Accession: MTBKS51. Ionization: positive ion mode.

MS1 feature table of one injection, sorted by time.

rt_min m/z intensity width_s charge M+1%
16.35 389.293 4.1e1 7 - -
16.35 541.566 3.9e1 5 - -
16.35 527.551 3.3e1 5 - -
16.35 403.309 3.1e1 8 - -
16.36 475.398 9.0e1 7 - -
16.36 593.579 8.7e1 4 - -
16.36 429.319 8.1e1 17 - -
16.36 530.453 7.4e1 4 - -
16.36 606.289 6.9e1 3 - -
16.36 964.732 6.8e1 7 1 68
16.36 969.690 6.6e1 6 1 67
16.36 453.411 6.4e1 6 - -
16.36 355.295 5.7e1 8 - -
16.36 678.684 5.3e1 10 - -
16.36 637.632 5.2e1 6 - -
16.36 672.648 4.3e1 7 - -
16.36 583.606 4.0e1 6 - -
16.37 535.492 1.1e2 17 - -
16.37 380.329 9.2e1 13 - -
16.37 567.567 7.1e1 12 - -
16.37 609.611 5.3e1 4 - -
16.37 941.637 3.9e1 2 - -
16.37 406.347 3.4e1 8 - -
16.38 616.472 1.1e2 8 - -
16.38 925.657 1.0e2 7 1 64
16.38 537.506 1.0e2 6 - -
16.38 451.399 8.3e1 9 - -
16.38 411.360 8.3e1 19 - -
16.38 479.426 8.2e1 7 - -
16.38 448.390 7.1e1 10 - -
16.38 419.342 7.0e1 5 - -
16.38 934.715 6.5e1 5 1 62
16.38 511.510 6.2e1 6 - -
16.38 655.546 6.0e1 11 - -
16.38 409.361 5.5e1 8 - -
16.38 652.661 5.4e1 6 - -
16.38 353.297 5.1e1 5 - -
16.38 402.299 4.8e1 9 - -
16.38 653.523 4.6e1 8 - -
16.38 883.628 3.4e1 6 - -
16.39 622.631 9.5e1 8 - -
16.39 473.365 8.9e1 9 - -
16.39 509.477 8.6e1 23 - -
16.39 501.416 7.3e1 5 - -
16.39 397.345 6.3e1 9 - -
16.39 649.618 5.8e1 5 - -
16.39 470.464 5.7e1 5 - -
16.39 313.241 5.5e1 4 - -
16.39 444.353 4.9e1 6 - -
16.39 365.293 4.9e1 8 - -
16.39 922.728 4.1e1 5 - -
16.39 370.346 3.1e1 3 - -
16.40 546.503 9.5e1 6 - -
16.40 447.367 8.8e1 7 - -
16.40 477.411 8.8e1 8 - -
16.40 509.483 8.6e1 6 - -
16.40 565.546 8.6e1 12 - -
16.40 478.434 8.5e1 24 - -
16.40 425.380 8.0e1 9 - -
16.40 518.461 7.6e1 8 - -
16.40 662.661 6.9e1 5 - -
16.40 476.416 6.7e1 7 - -
16.40 671.564 6.2e1 2 - -
16.40 354.294 5.9e1 8 - -
16.40 660.639 5.7e1 3 - -
16.40 674.659 5.3e1 7 - -
16.40 627.523 5.2e1 7 - -
16.40 382.345 5.2e1 5 - -
16.40 363.295 4.4e1 5 - -
16.40 349.298 4.3e1 9 - -
16.40 384.363 4.3e1 4 - -
16.40 430.343 4.0e1 6 - -
16.40 458.376 3.5e1 4 - -
16.41 520.483 1.1e2 38 - -
16.41 877.675 1.0e2 7 - -
16.41 505.445 9.3e1 15 - -
16.41 517.444 8.8e1 8 - -
16.41 394.350 7.3e1 11 - -
16.41 526.541 7.0e1 15 - -
16.41 890.688 6.7e1 8 1 55
16.41 661.634 4.7e1 5 - -
16.41 716.570 4.7e1 4 - -
16.41 609.498 4.6e1 3 - -
16.41 667.563 4.2e1 4 - -
16.41 729.579 3.1e1 5 - -
16.41 436.390 9.1e1 20 - -
16.41 475.406 6.4e1 4 - -
16.41 897.607 5.0e1 8 - -
16.41 687.557 4.9e1 3 - -
16.41 690.690 4.8e1 12 - -
16.41 684.220 3.4e1 9 - -
16.42 379.308 1.1e2 54 - -
16.42 450.409 9.3e1 9 - -
16.42 684.593 8.4e1 6 - -
16.42 575.530 7.6e1 4 - -
16.42 449.383 7.3e1 3 - -
16.42 448.380 7.0e1 8 - -
16.42 367.314 6.6e1 22 - -
16.42 412.388 6.0e1 7 - -
16.42 488.418 5.0e1 7 - -
